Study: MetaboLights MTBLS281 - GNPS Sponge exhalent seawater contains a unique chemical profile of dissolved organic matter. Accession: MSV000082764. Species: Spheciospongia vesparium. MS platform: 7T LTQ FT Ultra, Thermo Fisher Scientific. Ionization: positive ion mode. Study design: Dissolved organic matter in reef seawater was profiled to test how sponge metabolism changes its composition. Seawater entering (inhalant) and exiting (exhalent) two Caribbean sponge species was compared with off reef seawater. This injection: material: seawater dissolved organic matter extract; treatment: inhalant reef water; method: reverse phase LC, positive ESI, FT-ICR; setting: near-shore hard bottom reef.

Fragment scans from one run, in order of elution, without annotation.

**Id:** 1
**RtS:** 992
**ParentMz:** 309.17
#Ion m/z | relative abundance
291.0663 | 1.00
230.9950 | 0.46
263.1106 | 0.20
273.1281 | 0.18
249.0185 | 0.16
213.1688 | 0.09
292.1353 | 0.09
244.9752 | 0.08
177.0276 | 0.07
290.2407 | 0.07

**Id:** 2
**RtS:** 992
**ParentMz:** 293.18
#Ion m/z | relative abundance
275.1050 | 1.00
247.0990 | 0.19
257.1448 | 0.15
219.1177 | 0.15
265.1312 | 0.10
233.1597 | 0.07
220.0732 | 0.06
231.2599 | 0.06
249.1800 | 0.06
229.1511 | 0.05

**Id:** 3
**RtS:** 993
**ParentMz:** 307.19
#Ion m/z | relative abundance
289.0968 | 1.00
271.0957 | 0.15
261.0685 | 0.14
289.9842 | 0.07
247.0155 | 0.06
249.1272 | 0.06
251.0419 | 0.06
288.0337 | 0.05
263.2034 | 0.05
279.0685 | 0.04

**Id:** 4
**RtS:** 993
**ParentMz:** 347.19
#Ion m/z | relative abundance
329.0857 | 1.00
311.1465 | 0.18
301.1643 | 0.12
283.1032 | 0.04
287.1649 | 0.04
330.0629 | 0.04
303.1920 | 0.03
285.1012 | 0.03
259.1328 | 0.02
305.3310 | 0.02

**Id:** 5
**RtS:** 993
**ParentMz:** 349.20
#Ion m/z | relative abundance
331.0555 | 1.00
303.0933 | 0.20
313.0997 | 0.16
289.1180 | 0.08
285.1311 | 0.07
304.0925 | 0.06
332.1883 | 0.05
287.0872 | 0.04
305.3377 | 0.04
275.1431 | 0.04

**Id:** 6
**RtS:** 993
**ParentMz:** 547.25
#Ion m/z | relative abundance
529.2092 | 1.00
530.0992 | 0.28
528.1648 | 0.25
511.1639 | 0.18
501.2838 | 0.18
419.0923 | 0.13
512.1325 | 0.10
515.1082 | 0.09
502.1905 | 0.09
510.4047 | 0.07

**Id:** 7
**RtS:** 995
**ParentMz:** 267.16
#Ion m/z | relative abundance
249.0838 | 1.00
221.0778 | 0.15
230.9659 | 0.14
207.0820 | 0.10
250.0977 | 0.08
203.2134 | 0.07
239.2004 | 0.06
209.1142 | 0.05
235.1018 | 0.04
195.1603 | 0.04

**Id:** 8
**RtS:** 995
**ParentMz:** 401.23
#Ion m/z | relative abundance
383.0696 | 1.00
355.0885 | 0.16
365.1365 | 0.13
337.0961 | 0.09
384.1927 | 0.09
356.9772 | 0.07
339.1940 | 0.07
341.2040 | 0.06
369.1689 | 0.05
313.1228 | 0.04

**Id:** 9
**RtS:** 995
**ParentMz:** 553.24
#Ion m/z | relative abundance
534.9953 | 1.00
517.2305 | 0.33
499.1853 | 0.14
534.0432 | 0.14
536.0601 | 0.13
535.5292 | 0.11
509.2920 | 0.10
506.9772 | 0.09
516.5081 | 0.09
492.9610 | 0.08

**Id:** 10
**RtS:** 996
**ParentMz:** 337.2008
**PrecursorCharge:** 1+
#Ion m/z | relative abundance
235.1018 | 1.00
319.1197 | 0.87
305.1585 | 0.34
301.1276 | 0.19
207.0858 | 0.17
150.9993 | 0.15
291.0837 | 0.14
277.1990 | 0.11
309.0946 | 0.11
287.1381 | 0.07

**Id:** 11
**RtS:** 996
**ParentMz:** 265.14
#Ion m/z | relative abundance
247.0888 | 1.00
219.0844 | 0.27
229.1449 | 0.22
205.1630 | 0.13
203.0184 | 0.11
265.1418 | 0.07
223.0949 | 0.07
237.2789 | 0.07
201.1976 | 0.06
207.1403 | 0.06

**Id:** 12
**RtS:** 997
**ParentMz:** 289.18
#Ion m/z | relative abundance
271.0565 | 1.00
243.0939 | 0.14
229.1796 | 0.10
253.0799 | 0.09
247.1148 | 0.08
261.0388 | 0.07
150.9441 | 0.06
245.1214 | 0.06
187.0327 | 0.05
232.9660 | 0.05
